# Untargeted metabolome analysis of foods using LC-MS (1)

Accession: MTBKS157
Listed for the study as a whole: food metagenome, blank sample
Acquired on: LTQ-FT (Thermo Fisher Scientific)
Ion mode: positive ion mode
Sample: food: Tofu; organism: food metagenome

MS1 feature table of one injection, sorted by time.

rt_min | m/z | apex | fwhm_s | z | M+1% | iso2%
45.84 | 665.283 | 8.7e4 | 17 | 1 | 28 | -
45.84 | 776.539 | 2.3e4 | 23 | - | - | -
45.87 | 609.219 | 8.7e4 | 15 | 1 | 27 | -
45.87 | 879.293 | 5.9e4 | 13 | - | - | -
45.87 | 879.092 | 3.9e4 | 15 | 1 | 27 | -
45.89 | 879.493 | 4.3e4 | 15 | - | - | -
45.89 | 879.694 | 3.8e4 | 17 | - | - | -
45.89 | 614.173 | 2.3e4 | 32 | 1 | 30 | -
45.96 | 597.146 | 9.1e4 | 35 | 1 | 25 | -
45.96 | 570.090 | 2.2e4 | 9 | - | - | -
46.02 | 671.358 | 6.5e4 | 13 | 2 | 74 | -
46.02 | 613.809 | 3.2e4 | 9 | - | - | -
46.05 | 433.092 | 7.5e4 | 9 | 1 | 33 | -
46.05 | 865.150 | 4.0e4 | 20 | - | - | -
46.05 | 789.210 | 2.4e4 | 11 | - | - | -
46.08 | 569.087 | 9.8e4 | 25 | 1 | 27 | 7
46.08 | 919.141 | 7.6e4 | 15 | 1 | 35 | 13
46.08 | 866.152 | 4.5e4 | 15 | 1 | 26 | -
46.08 | 434.125 | 3.0e4 | 17 | - | - | -
46.08 | 436.120 | 2.8e4 | 15 | - | - | -
46.11 | 433.094 | 1.1e5 | 21 | - | - | -
46.11 | 271.060 | 6.7e4 | 18 | - | - | -
46.11 | 889.181 | 4.0e4 | 18 | 1 | 48 | 17
46.11 | 1351.251 | 3.3e4 | 13 | 1 | 53 | 34
46.11 | 789.221 | 2.5e4 | 6 | - | - | -
46.14 | 1017.388 | 5.0e4 | 16 | - | - | -
46.18 | 668.303 | 9.4e4 | 16 | - | - | -
46.18 | 291.098 | 2.2e4 | 11 | - | - | -
46.21 | 434.098 | 3.8e4 | 14 | - | - | -
46.21 | 463.125 | 3.0e4 | 14 | - | - | -
46.23 | 1018.390 | 3.5e4 | 16 | - | - | -
46.23 | 613.807 | 2.2e4 | 9 | - | - | -
46.26 | 865.765 | 8.4e4 | 12 | - | - | -
46.26 | 865.364 | 8.4e4 | 10 | 1 | 51 | -
46.26 | 1189.485 | 5.4e4 | 10 | 2 | 199 | -
46.26 | 613.817 | 5.2e4 | 21 | - | - | -
46.26 | 690.540 | 5.2e4 | 23 | - | - | -
46.26 | 614.739 | 5.2e4 | 30 | - | - | -
46.26 | 789.185 | 4.1e4 | 21 | - | - | -
46.26 | 750.201 | 4.1e4 | 32 | - | - | -
46.26 | 1189.233 | 3.9e4 | 10 | 2 | 231 | -
46.26 | 1120.603 | 3.8e4 | 28 | - | - | -
46.26 | 552.435 | 3.5e4 | 10 | - | - | -
46.26 | 1124.107 | 3.4e4 | 28 | - | - | -
46.26 | 748.639 | 3.3e4 | 32 | - | - | -
46.26 | 747.083 | 3.3e4 | 32 | - | - | -
46.26 | 1127.632 | 3.2e4 | 17 | - | - | -
46.26 | 585.277 | 3.2e4 | 14 | - | - | -
46.26 | 952.388 | 3.1e4 | 8 | - | - | -
46.26 | 1298.013 | 2.9e4 | 10 | 2 | 116 | -
46.26 | 951.989 | 2.8e4 | 10 | - | - | -
46.26 | 1122.352 | 2.8e4 | 28 | - | - | -
46.26 | 952.590 | 2.8e4 | 8 | - | - | -
46.26 | 424.953 | 2.6e4 | 21 | - | - | -
46.26 | 394.600 | 2.5e4 | 25 | - | - | -
46.26 | 1119.998 | 2.4e4 | 10 | - | - | -
46.26 | 460.365 | 2.2e4 | 29 | - | - | -
46.29 | 865.965 | 8.1e4 | 12 | - | - | -
46.29 | 843.093 | 5.9e4 | 28 | - | - | -
46.29 | 779.083 | 5.9e4 | 15 | - | - | -
46.29 | 767.336 | 5.8e4 | 7 | - | - | -
46.29 | 562.950 | 5.1e4 | 30 | - | - | -
46.29 | 964.821 | 5.1e4 | 28 | - | - | -
46.29 | 962.239 | 5.0e4 | 28 | - | - | -
46.29 | 612.643 | 4.3e4 | 32 | - | - | -
46.29 | 602.304 | 4.2e4 | 19 | 1 | 36 | -
46.29 | 1067.450 | 4.1e4 | 12 | 2 | 84 | -
46.29 | 789.200 | 4.0e4 | 19 | - | - | -
46.29 | 967.418 | 3.9e4 | 30 | - | - | -
46.29 | 561.193 | 3.8e4 | 30 | - | - | -
46.29 | 563.833 | 3.6e4 | 21 | - | - | -
46.29 | 673.217 | 3.0e4 | 27 | - | - | -
46.29 | 560.318 | 3.0e4 | 32 | - | - | -
46.29 | 1067.201 | 2.9e4 | 12 | 2 | 157 | -
46.29 | 675.748 | 2.6e4 | 30 | - | - | -
46.29 | 615.792 | 2.5e4 | 28 | - | - | -
46.29 | 1119.748 | 2.4e4 | 10 | - | - | -
46.29 | 841.120 | 2.3e4 | 17 | - | - | -
46.29 | 560.755 | 2.3e4 | 19 | - | - | -
46.29 | 846.069 | 2.3e4 | 30 | - | - | -
46.29 | 480.489 | 2.1e4 | 32 | - | - | -
46.32 | 974.126 | 7.8e4 | 14 | - | - | -
46.32 | 1297.238 | 7.2e4 | 14 | 3 | 257 | -
46.32 | 1283.637 | 6.0e4 | 14 | 1 | 83 | 30
46.32 | 690.555 | 5.6e4 | 32 | - | - | -
46.32 | 613.829 | 5.4e4 | 19 | - | - | -
46.32 | 1046.451 | 4.5e4 | 12 | - | - | -
46.32 | 958.905 | 4.3e4 | 10 | - | - | -
46.32 | 552.451 | 3.5e4 | 14 | - | - | -
46.32 | 424.961 | 3.1e4 | 19 | - | - | -
46.32 | 394.612 | 3.0e4 | 12 | - | - | -
46.32 | 711.217 | 3.0e4 | 15 | 1 | 51 | -
46.32 | 674.480 | 2.6e4 | 27 | - | - | -
46.32 | 1069.228 | 2.5e4 | 8 | 2 | 76 | -
46.32 | 460.378 | 2.4e4 | 9 | - | - | -
46.35 | 958.923 | 1.0e5 | 14 | - | - | -
46.35 | 768.138 | 9.7e4 | 16 | - | - | -
46.35 | 767.338 | 8.7e4 | 9 | 1 | 57 | -
46.35 | 1046.201 | 4.1e4 | 11 | 2 | 75 | -
46.35 | 778.709 | 3.7e4 | 15 | - | - | -
